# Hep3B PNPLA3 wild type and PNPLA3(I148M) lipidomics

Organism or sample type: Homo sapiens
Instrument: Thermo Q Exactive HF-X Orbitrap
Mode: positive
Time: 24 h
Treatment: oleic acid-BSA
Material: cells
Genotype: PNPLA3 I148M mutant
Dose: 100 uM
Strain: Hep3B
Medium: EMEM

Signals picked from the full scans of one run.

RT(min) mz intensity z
13.87 782.5682 1.6e7 1
13.90 588.5322 1.1e7 1
13.92 548.5398 1.7e7 1
13.92 566.5504 1.5e7 1
13.98 641.5113 2.7e7 1
13.98 636.5560 2.6e7 1
13.98 720.5897 1.3e7 1
13.98 657.4853 9.5e6 1
13.99 746.6053 3.3e7 1
14.12 796.5845 3.6e7 1
14.13 846.6000 7.8e6 1
14.18 770.5691 5.2e7 1
14.24 785.6528 4.2e7 1
14.30 759.6370 5.8e7 1
14.30 810.5977 4.0e7 1
14.33 822.5993 2.1e7 1
14.33 788.6519 8.7e6 1
14.34 836.6134 2.0e7 1
14.35 762.6001 1.6e8 1
14.35 720.5527 1.0e7 1
14.40 772.5845 1.6e8 1
14.40 631.5652 9.6e6 1
14.41 814.6313 5.1e8 1
14.41 811.6680 1.2e8 1
14.45 1560.1934 7.8e6 1
14.47 746.5690 3.4e8 1
14.47 605.5499 2.5e7 1
14.47 1534.1781 9.6e6 1
14.47 1492.1306 9.6e6 1
14.49 768.5512 1.0e7 1
14.52 788.6159 6.6e8 1
14.53 822.5997 3.5e7 1
14.56 1150.7818 8.5e6 1
14.58 832.2401 1.6e7 1
14.70 785.6531 5.1e7 1
14.70 796.5845 1.8e7 1
14.79 840.6468 7.8e6 1
14.94 1134.7872 3.0e7 1
14.97 688.5872 1.0e7 1
15.03 714.6030 2.7e7 1
15.05 719.5583 1.8e7 1
15.05 772.5848 1.3e7 1
15.07 799.6684 3.5e7 1
15.12 1186.0180 8.6e6 1
15.14 617.5112 4.1e7 1
15.14 1212.0335 1.7e7 1
15.14 633.4852 1.2e7 1
15.14 586.5401 9.6e6 1
15.15 612.5559 1.3e8 1
15.15 313.2734 5.1e7 1
15.15 577.5187 5.0e7 1
15.15 1108.7713 1.8e7 1
15.15 1207.0781 1.6e7 1
15.20 1233.0938 2.1e7 1
15.20 1238.0491 1.7e7 1
15.21 339.2891 2.2e8 1
15.23 638.5715 4.3e8 1
15.23 603.5343 1.2e8 1
15.23 1259.1094 3.2e7 1
15.23 621.5448 1.8e7 1
15.24 643.5266 6.9e7 1
15.24 1264.0647 2.6e7 1
15.24 659.5005 2.0e7 1
15.27 662.5713 4.6e7 1
15.30 667.5268 1.6e7 1
15.30 773.6534 1.2e7 1
15.58 906.2590 1.4e7 1
15.65 799.6686 1.7e7 1
15.67 646.6129 6.0e7 1
15.67 628.6023 4.7e7 1
15.67 668.5944 2.8e7 1
15.67 690.6501 1.1e7 1
15.70 810.6814 2.5e7 1
15.71 832.6619 8.2e6 1
15.74 813.6839 5.5e8 1
15.78 835.6656 5.0e7 1
15.83 800.6161 3.1e7 1
15.83 774.6006 2.4e7 1
15.88 620.5972 1.8e7 1
15.88 602.5866 1.4e7 1
15.88 642.5790 9.7e6 1
15.89 784.6657 1.3e7 1
15.94 816.6475 2.8e7 1
15.95 850.6305 1.0e7 1
15.98 842.6629 2.6e7 1
16.03 787.6686 1.2e8 1
16.03 809.6506 9.2e6 1
16.13 656.5949 1.2e7 1
16.13 634.6130 1.1e7 1
16.13 616.6029 8.6e6 1
16.16 824.6155 1.5e7 1
16.33 815.6954 2.3e7 1
16.45 640.5872 2.5e7 1
16.45 1294.1116 8.7e6 1
16.46 1136.8027 3.6e7 1
16.48 666.6028 9.6e7 1
16.48 671.5580 3.1e7 1
16.48 367.3204 2.5e7 1
16.48 339.2891 2.0e7 1
16.48 631.5656 2.0e7 1
16.48 687.5321 1.1e7 1
16.48 1320.1270 1.1e7 1
16.54 634.6131 8.7e6 1
16.56 645.5428 1.7e7 1
16.56 341.3050 8.1e6 1
16.70 648.6287 1.2e8 1
16.70 630.6182 9.9e7 1
16.70 670.6105 4.7e7 1
16.70 692.6660 1.4e7 1
16.70 1318.2326 8.8e6 1
16.75 967.8798 1.5e7 1
16.77 801.6844 3.6e7 1
16.86 606.6181 1.3e7 1
16.88 622.6132 2.2e7 1
16.88 604.6027 1.9e7 1
16.88 644.5952 1.7e7 1
16.95 828.6475 1.0e7 1
17.06 812.6974 1.5e7 -
17.09 841.7158 9.0e6 1
17.11 648.6288 3.3e7 1
17.11 630.6183 2.5e7 1
17.11 670.6105 2.2e7 1
17.32 870.6940 8.3e6 1
17.34 815.6997 1.4e8 1
17.34 967.8796 3.2e7 1
17.34 837.6814 8.8e6 1
17.41 658.6112 8.9e6 1
17.42 636.6286 1.0e7 1
17.42 618.6180 9.0e6 1
17.48 1266.1305 1.1e7 1
17.50 694.6341 8.8e6 1
17.59 634.6494 7.9e6 1
17.88 634.6483 1.7e7 1
17.90 650.6443 5.8e7 1
17.90 632.6339 5.1e7 1
17.90 672.6264 3.0e7 1
18.17 812.6548 1.2e7 1
18.47 966.7543 8.7e6 1
18.51 882.7332 4.8e7 1
18.51 840.7074 1.0e7 1
18.51 890.7802 8.7e6 1
18.56 764.6760 1.2e7 1
18.63 790.6917 1.4e7 1
18.70 942.7548 1.1e7 1
18.75 840.7074 1.9e7 1
18.75 968.7700 8.2e6 1
18.78 866.7232 4.0e7 1
18.78 383.3306 1.2e7 1
18.81 1443.0054 1.1e7 1
18.84 892.7387 6.4e7 1
18.84 897.6941 1.1e7 1
18.87 968.7698 1.9e7 1
18.89 942.7542 1.7e7 1
18.92 919.7555 1.5e7 1
18.99 816.7070 2.9e7 1
18.99 847.6778 7.9e6 1
19.01 842.7228 4.6e7 1
19.08 766.6913 1.3e8 1
19.08 740.6755 3.6e7 1
19.08 944.7694 2.7e7 1
19.08 771.6464 1.3e7 1
19.09 792.7069 1.8e8 1
19.09 994.7847 2.6e7 1
19.09 797.6620 1.8e7 1
19.09 918.8105 9.5e6 1
19.09 521.4559 8.9e6 1
19.11 968.7695 2.3e7 1
19.11 918.7537 2.1e7 -
19.13 906.7538 1.0e7 1
19.18 1445.0205 1.3e7 1
19.18 873.6931 9.5e6 1
19.18 824.6813 8.5e6 -
19.20 868.7381 1.2e8 1
19.20 842.7225 4.5e7 1
19.21 894.7537 1.6e8 1
19.21 899.7090 1.2e7 1
19.24 823.6779 1.6e7 -
19.26 818.7225 2.2e8 1
19.26 1471.0362 1.2e7 1
19.26 575.5028 8.0e6 1
19.29 880.7169 1.2e8 1
19.29 863.6905 4.0e7 1
19.29 907.7265 1.3e7 1
19.29 885.6726 8.7e6 1
19.30 970.7850 6.3e7 1
19.30 918.8113 1.5e7 1
19.32 944.7695 4.8e7 1
19.32 996.8005 3.0e7 1
19.32 892.7957 8.9e6 1
19.33 849.6935 1.0e7 1
19.38 844.7380 1.4e8 1
19.38 899.7093 1.5e7 1
19.39 894.7537 3.1e8 1
19.39 780.7067 3.2e7 1
19.41 868.7381 1.2e8 1
19.41 806.7225 4.4e7 1
19.42 686.6270 8.4e6 -
19.44 920.7693 6.7e8 1
19.44 941.6988 1.0e7 1
19.44 575.5027 8.5e6 1
19.45 925.7243 2.9e7 1
19.48 832.7381 4.3e7 1
19.48 908.7696 1.8e7 -
19.50 946.7850 1.1e8 1
19.50 882.7539 2.1e7 1
19.50 951.7403 7.9e6 1
19.54 972.8004 3.3e7 1
19.54 858.7538 2.1e7 1
19.56 1447.0356 7.8e6 1
19.57 951.8041 1.0e7 1
19.59 870.7539 3.2e8 1
19.59 875.7091 1.9e7 1
19.60 901.7244 1.7e7 1
19.62 896.7694 4.2e8 1
19.62 844.7381 1.1e8 1
19.63 998.8157 1.2e7 1
19.63 927.7399 8.4e6 1
19.67 934.7849 1.9e7 1
19.67 825.6934 1.7e7 1
19.67 876.7656 7.9e6 1
19.69 794.7226 6.8e8 1
19.69 521.4559 4.5e7 1
19.69 908.7692 3.3e7 1
19.69 799.6775 1.3e7 1
19.70 820.7381 1.1e9 1
19.70 549.4872 5.4e7 1
19.70 1623.4430 4.1e7 1
19.70 1597.4275 3.7e7 1
19.70 495.4402 2.0e7 1
19.70 1571.4124 1.9e7 1
19.72 768.7068 1.2e8 1
19.72 523.4722 1.6e7 1
19.72 882.7544 7.9e6 1
19.73 575.5027 5.5e7 1
19.73 1649.4580 3.7e7 1
19.75 846.7538 1.2e9 1
19.75 547.4715 3.3e7 1
19.75 851.7091 1.9e7 1
19.76 1675.4737 2.5e7 1
19.76 902.7801 7.9e6 1
19.78 922.7849 4.8e8 1
19.78 1751.5066 1.3e7 1
19.78 1725.4911 1.2e7 1
19.78 1700.4782 9.2e6 -
19.79 896.7692 4.2e8 1
19.81 872.7693 5.4e8 1
19.81 1701.4882 1.8e7 1
19.81 603.5339 1.8e7 1
19.82 870.7537 9.0e7 1
19.82 1024.8317 2.8e7 1
19.82 573.4870 1.1e7 1
19.82 601.5181 8.9e6 1
19.84 577.5184 2.0e7 1
19.85 998.8162 2.4e7 1
19.88 910.7850 4.5e7 1
19.88 884.7693 3.9e7 1
19.88 877.7247 1.6e7 1
19.88 782.7221 9.4e6 -
19.91 936.8007 2.2e7 1
19.91 903.7406 1.2e7 1
19.93 972.8005 2.6e7 1
19.94 953.7558 1.9e7 1
19.94 1879.5706 1.1e7 1
19.94 1803.5373 8.3e6 1
19.96 948.8010 1.2e9 1
19.96 1765.5219 8.0e6 1
19.97 1853.5531 1.1e7 1
19.99 922.7854 8.5e8 1
19.99 860.7697 2.3e8 1
19.99 808.7383 1.2e8 1
19.99 927.7404 1.2e7 1
19.99 1739.5065 8.6e6 1
20.00 834.7540 2.6e8 1
20.00 896.7696 2.6e8 1
20.00 782.7226 2.8e7 1
20.00 577.5186 1.3e7 -
20.00 561.4873 7.9e6 1
20.02 1000.8320 3.9e7 1
20.03 974.8164 5.3e7 1
20.03 701.6187 3.9e7 -
20.03 1026.8477 1.5e7 1
20.03 681.6500 1.3e7 1
20.05 886.7853 9.6e7 1
20.06 821.7419 1.4e7 -
20.09 955.7707 9.8e6 1
20.11 929.7562 2.4e7 1
20.12 945.7298 1.1e7 1
20.14 924.8009 1.3e9 1
20.14 1831.5685 2.2e7 1
20.14 1857.5854 1.1e7 1
20.15 898.7854 9.2e8 1
20.15 950.8163 6.3e8 1
20.15 976.8315 4.6e7 1
20.15 1805.5535 1.9e7 1
20.15 912.8004 1.6e7 1
20.15 903.7408 1.5e7 1
20.15 625.5187 1.2e7 1
20.15 1779.5399 9.0e6 1
20.17 872.7696 1.2e8 1
20.18 1755.5371 2.4e7 1
20.18 1729.5226 1.5e7 1
20.20 829.7978 2.3e8 1
20.20 1660.5349 2.6e7 1
20.20 1686.5537 2.1e7 1
20.20 570.5467 1.7e7 1
20.21 851.7789 6.6e7 -
20.21 828.7908 1.4e7 -
20.21 853.7254 1.2e7 1
20.23 603.5340 6.8e7 1
20.23 848.6736 1.2e7 1
20.23 848.6928 7.8e6 -
20.24 874.7852 2.3e9 1
20.24 1705.5220 1.5e8 1
20.24 1679.5065 1.4e8 1
20.24 1731.5370 1.0e8 1
20.24 875.6882 8.9e6 -
20.24 867.2666 8.7e6 -
20.26 848.7697 1.7e9 1
20.26 822.7540 7.6e8 1
20.26 575.5029 1.3e8 1
20.26 549.4873 9.4e7 1
20.26 1653.4909 7.3e7 1
20.26 523.4718 3.2e7 1
20.26 1627.4736 3.1e7 1
20.26 852.7838 1.3e7 -
20.26 882.4009 9.8e6 -
20.27 577.5187 6.1e7 1
20.29 796.7384 1.6e8 1
20.30 601.5184 4.1e7 1
20.30 551.5033 2.2e7 1
20.32 900.8009 8.6e8 1
20.32 950.8162 8.7e7 1
20.32 1757.5528 2.9e7 1
20.32 886.7845 8.7e6 -
20.35 924.8007 1.2e8 1
20.35 879.7408 1.8e7 1
20.35 964.8318 1.6e7 1
20.36 938.8160 4.0e7 1
20.36 681.6496 1.4e7 -
20.38 898.7849 3.6e7 1
20.38 1002.8479 1.4e7 1
20.38 1028.8605 8.1e6 1
20.39 926.8164 7.3e8 1
20.39 1783.5688 1.6e7 1
20.39 931.7715 1.3e7 1
20.41 810.7537 2.5e7 1
20.41 702.6215 1.8e7 -
20.41 627.5341 1.4e7 1
20.41 905.7566 1.4e7 1
20.41 1809.5844 1.2e7 1
20.42 912.8007 4.0e7 1
20.42 686.6267 8.4e6 -
20.44 1771.5685 1.4e7 1
20.44 1745.5535 1.1e7 1
20.45 888.8008 8.6e8 1
20.45 976.8320 1.2e8 1
20.45 1760.5715 1.6e7 1
20.45 893.7563 1.3e7 1
20.45 886.7851 1.2e7 1
20.45 1054.8791 7.8e6 1
20.47 589.5185 3.0e7 1
20.47 1733.5529 3.0e7 1
20.47 867.7402 1.4e7 1
20.48 862.7853 9.9e8 1
20.48 1707.5374 3.2e7 1
20.50 563.5029 3.7e7 1
20.50 1681.5219 2.2e7 1
20.50 1797.5829 1.0e7 1
20.50 1773.5752 9.5e6 -
20.51 836.7696 5.2e8 1
20.51 950.8164 1.9e8 1
20.51 537.4873 1.1e7 1
20.51 841.7247 1.1e7 1
20.51 1655.5076 1.0e7 1
20.53 551.5031 8.0e6 1
20.54 810.7538 1.0e8 1
20.54 924.8007 8.2e7 1
20.54 914.8164 7.2e7 1
20.56 1002.8476 2.8e7 1
20.57 978.8478 1.3e9 1
20.57 1005.8609 2.5e7 1
20.57 983.8030 2.2e7 1
20.57 685.6234 1.6e7 -
20.57 1939.6631 1.5e7 1
20.57 1034.8721 8.0e6 1
20.59 1913.6485 1.7e7 1
20.59 679.5652 1.0e7 1
20.60 952.8323 9.6e8 1
20.60 957.7872 2.0e7 1
20.60 1887.6320 1.0e7 1
20.63 927.8198 2.3e8 -
20.63 850.7852 8.6e7 1
20.63 940.8318 4.3e7 1
20.63 1004.8625 2.3e7 -
20.63 1837.6152 1.1e7 1
20.63 369.3513 9.9e6 -
20.63 714.6173 9.5e6 -
20.65 907.7715 2.5e7 1
20.65 958.8406 7.9e6 1
20.66 1811.5996 2.3e7 1
